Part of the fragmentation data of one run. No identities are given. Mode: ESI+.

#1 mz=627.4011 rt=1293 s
M/Z | height
627.402 | 100
596.382 | 15
596.884 | 7
226.951 | 3
311.297 | 3

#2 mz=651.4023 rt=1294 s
M/Z | height
651.402 | 100
649.417 | 78
648.915 | 35
437.340 | 28
618.398 | 19
618.898 | 17
242.926 | 12
226.952 | 11
237.053 | 9
438.343 | 8
90.977 | 6

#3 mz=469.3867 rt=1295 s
M/Z | height
469.386 | 100
271.165 | 17

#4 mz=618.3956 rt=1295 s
M/Z | height
618.395 | 100
226.951 | 3

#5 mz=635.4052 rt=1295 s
M/Z | height
226.952 | 100
635.407 | 64
90.977 | 28
158.964 | 11
633.453 | 10
362.927 | 9
294.940 | 6
633.397 | 5
227.955 | 5
551.349 | 4

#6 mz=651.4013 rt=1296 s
M/Z | height
651.403 | 100
649.415 | 53
618.394 | 20
437.341 | 20
648.915 | 16
226.952 | 12
618.898 | 11
237.053 | 10
438.344 | 7
242.927 | 6
90.977 | 6
619.400 | 6

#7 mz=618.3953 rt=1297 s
M/Z | height
618.396 | 100
616.398 | 10
226.953 | 5

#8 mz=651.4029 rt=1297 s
M/Z | height
651.403 | 100
649.415 | 39
437.340 | 21
618.396 | 13
237.053 | 11
226.952 | 8
618.898 | 7
648.916 | 7
242.926 | 6
438.344 | 4
619.401 | 4

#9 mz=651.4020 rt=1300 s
M/Z | height
651.402 | 100
437.340 | 23
649.416 | 17
237.053 | 11
226.952 | 7
649.447 | 7
438.344 | 7
648.914 | 4
618.399 | 4

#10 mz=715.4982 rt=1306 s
M/Z | height
715.497 | 100
226.952 | 2
311.293 | 2
309.279 | 2

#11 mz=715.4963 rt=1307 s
M/Z | height
715.497 | 100
311.295 | 3
309.280 | 2
226.952 | 2

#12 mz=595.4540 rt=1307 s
M/Z | height
595.455 | 100
226.951 | 5
256.964 | 5

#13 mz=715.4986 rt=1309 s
M/Z | height
715.497 | 100
309.280 | 3
226.952 | 2
311.294 | 2
381.335 | 2

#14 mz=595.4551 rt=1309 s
M/Z | height
595.455 | 100
226.951 | 6
256.962 | 5

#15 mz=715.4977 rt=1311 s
M/Z | height
715.497 | 100
311.295 | 3
226.952 | 2
309.279 | 2
90.977 | 1

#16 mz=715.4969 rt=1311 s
M/Z | height
715.497 | 100
309.279 | 3
226.952 | 2
311.294 | 2

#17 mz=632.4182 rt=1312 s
M/Z | height
632.418 | 100
226.952 | 92
90.977 | 33
362.926 | 22
158.964 | 9
294.938 | 9
430.914 | 7
629.921 | 4

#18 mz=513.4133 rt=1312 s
M/Z | height
513.413 | 100
226.951 | 5

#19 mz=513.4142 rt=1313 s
M/Z | height
513.413 | 100
226.951 | 5

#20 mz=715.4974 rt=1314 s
M/Z | height
715.497 | 100
309.278 | 3
226.951 | 2
311.296 | 2

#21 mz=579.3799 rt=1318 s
M/Z | height
579.380 | 100
579.423 | 7

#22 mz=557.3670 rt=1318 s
M/Z | height
557.367 | 100
226.952 | 6

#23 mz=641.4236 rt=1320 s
M/Z | height
641.423 | 100
226.950 | 2
639.408 | 2

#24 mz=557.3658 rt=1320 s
M/Z | height
557.365 | 100
226.952 | 8

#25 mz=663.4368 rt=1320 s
M/Z | height
663.437 | 100
457.363 | 4
256.962 | 3
632.414 | 2
458.366 | 2
226.951 | 2

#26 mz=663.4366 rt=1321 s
M/Z | height
663.436 | 100
256.963 | 3
457.364 | 3
226.951 | 2
631.407 | 2

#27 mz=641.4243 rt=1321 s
M/Z | height
641.423 | 100
226.952 | 3

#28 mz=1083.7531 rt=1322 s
M/Z | height
1083.754 | 100
1081.736 | 22
226.952 | 13
90.977 | 5
158.963 | 5

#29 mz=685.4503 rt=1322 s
M/Z | height
685.450 | 100
226.952 | 4

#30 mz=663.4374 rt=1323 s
M/Z | height
663.436 | 100
256.962 | 4
226.953 | 3

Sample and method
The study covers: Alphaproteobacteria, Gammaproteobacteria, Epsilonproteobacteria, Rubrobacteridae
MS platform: maXis
Sample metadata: method: C18 reversed phase, positive ESI, maXis QToF; material: bacterial cells; extract: acetone extract of biomass
Title: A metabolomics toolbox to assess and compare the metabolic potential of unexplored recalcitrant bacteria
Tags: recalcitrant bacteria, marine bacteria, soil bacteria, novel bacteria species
